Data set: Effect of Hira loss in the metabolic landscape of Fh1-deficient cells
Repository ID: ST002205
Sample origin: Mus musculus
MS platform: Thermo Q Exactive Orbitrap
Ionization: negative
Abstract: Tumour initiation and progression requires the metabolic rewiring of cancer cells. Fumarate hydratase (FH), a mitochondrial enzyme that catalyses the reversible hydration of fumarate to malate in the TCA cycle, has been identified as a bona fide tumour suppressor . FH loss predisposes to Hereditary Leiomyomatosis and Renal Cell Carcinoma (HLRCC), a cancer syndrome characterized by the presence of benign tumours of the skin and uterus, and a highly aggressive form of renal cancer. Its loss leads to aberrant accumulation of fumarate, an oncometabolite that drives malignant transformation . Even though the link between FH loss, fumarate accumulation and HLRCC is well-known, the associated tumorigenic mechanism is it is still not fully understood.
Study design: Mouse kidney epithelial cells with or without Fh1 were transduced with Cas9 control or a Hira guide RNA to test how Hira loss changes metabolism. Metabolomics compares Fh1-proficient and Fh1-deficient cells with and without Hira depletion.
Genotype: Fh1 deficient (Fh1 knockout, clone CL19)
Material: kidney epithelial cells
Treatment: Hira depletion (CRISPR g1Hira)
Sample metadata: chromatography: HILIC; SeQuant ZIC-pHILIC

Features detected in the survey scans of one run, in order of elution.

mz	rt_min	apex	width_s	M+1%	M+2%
317.018	3.52	1.3e5	9	-	-
262.145	3.52	1.1e5	19	-	-
204.065	3.52	1.0e5	8	-	-
74.025	3.52	9.7e4	28	-	-
173.093	3.52	9.7e4	14	-	-
263.024	3.52	8.5e4	6	-	-
121.041	3.52	8.3e4	26	-	-
372.106	3.54	8.1e5	9	-	-
184.062	3.54	6.9e5	72	-	-
240.088	3.54	2.6e5	22	-	-
234.992	3.54	2.1e5	8	-	-
172.993	3.54	1.5e5	19	-	-
141.067	3.54	1.2e5	22	-	-
510.247	3.54	1.2e5	22	-	-
141.075	3.54	1.2e5	16	-	-
324.987	3.54	1.1e5	9	-	-
171.078	3.54	1.0e5	20	-	-
383.077	3.54	9.8e4	8	-	-
244.119	3.54	9.5e4	12	-	-
270.099	3.54	8.5e4	17	-	-
303.998	3.56	2.1e5	17	-	-
229.083	3.56	2.1e5	10	-	-
342.087	3.56	1.8e5	9	-	-
374.121	3.56	1.6e5	8	-	-
204.088	3.56	1.4e5	12	-	-
245.078	3.56	1.1e5	9	-	-
140.011	3.56	1.1e5	17	-	-
308.074	3.56	1.0e5	9	-	-
276.040	3.56	8.1e4	8	-	-
238.044	3.56	8.0e4	12	-	-
231.088	3.56	7.8e4	16	-	-
221.013	3.57	1.1e6	5	-	-
87.045	3.57	9.2e5	35	-	-
128.031	3.57	3.3e5	17	-	-
239.040	3.57	3.1e5	9	-	-
377.143	3.57	2.7e5	71	-	-
103.040	3.57	1.2e5	20	-	-
211.134	3.57	1.0e5	22	-	-
79.956	3.57	8.8e4	8	-	-
264.109	3.59	1.1e5	8	-	-
223.029	3.59	1.0e5	13	-	-
266.152	3.59	8.6e4	14	-	-
91.040	3.61	6.6e5	17	-	-
421.170	3.61	7.9e4	24	-	-
156.964	3.63	2.7e5	9	-	-
117.056	3.63	8.3e4	32	-	-
320.012	3.63	8.0e4	9	-	-
93.035	3.65	1.1e6	10	-	-
257.078	3.65	3.6e5	42	10	-
268.947	3.67	3.2e5	8	-	-
78.919	3.67	2.3e5	22	-	-
156.989	3.69	2.8e5	9	-	-
346.924	3.69	9.4e4	9	-	-
119.035	3.71	2.3e5	26	-	-
235.040	3.71	1.5e5	10	-	-
135.031	3.71	8.9e4	9	-	-
146.966	3.75	4.8e5	3	-	-
79.956	3.77	1.0e5	8	-	-
226.084	3.77	9.8e4	17	-	-
484.165	3.81	8.5e4	9	-	-
273.077	3.83	6.6e5	10	7	-
137.025	3.83	1.0e5	19	-	-
237.951	3.83	9.3e4	13	-	-
444.200	3.85	6.9e5	15	22	-
356.172	3.85	1.1e5	12	-	-
236.954	3.85	1.1e5	16	-	-
300.121	3.85	1.0e5	12	-	-
209.949	3.85	1.0e5	7	-	-
235.954	3.87	1.1e6	15	-	-
129.033	3.87	2.5e5	49	-	-
125.900	3.87	1.4e5	16	-	-
222.765	3.87	1.1e5	21	-	-
87.045	3.88	9.7e5	19	7	-
138.020	3.88	8.2e5	24	-	-
313.932	3.88	4.3e5	14	-	-
80.965	3.88	2.9e5	10	-	-
247.094	3.88	1.9e5	9	-	-
152.003	3.88	1.1e5	13	-	-
85.004	3.88	9.6e4	24	-	-
213.013	3.90	4.7e5	15	-	-
130.082	3.90	2.8e5	6	-	-
449.179	3.90	1.9e5	10	25	-
130.051	3.90	1.3e5	12	-	-
314.931	3.90	9.7e4	13	-	-
374.110	3.90	8.7e4	12	-	-
237.092	3.92	9.6e4	28	-	-
83.025	3.92	8.9e4	6	-	-
280.079	3.94	5.0e5	10	9	-
158.082	3.94	2.9e5	18	-	-
191.031	3.94	2.8e5	13	-	-
194.119	3.94	1.4e5	9	-	-
106.041	3.94	9.9e4	14	-	-
219.187	3.94	9.9e4	14	-	-
418.188	3.94	8.6e4	12	-	-
128.018	3.96	2.3e5	10	-	-
128.051	3.96	2.1e5	8	-	-
550.213	3.96	1.9e5	20	23	-
701.236	3.96	1.2e5	8	-	-
128.042	3.98	7.4e5	15	-	-
128.029	3.98	6.1e5	12	-	-
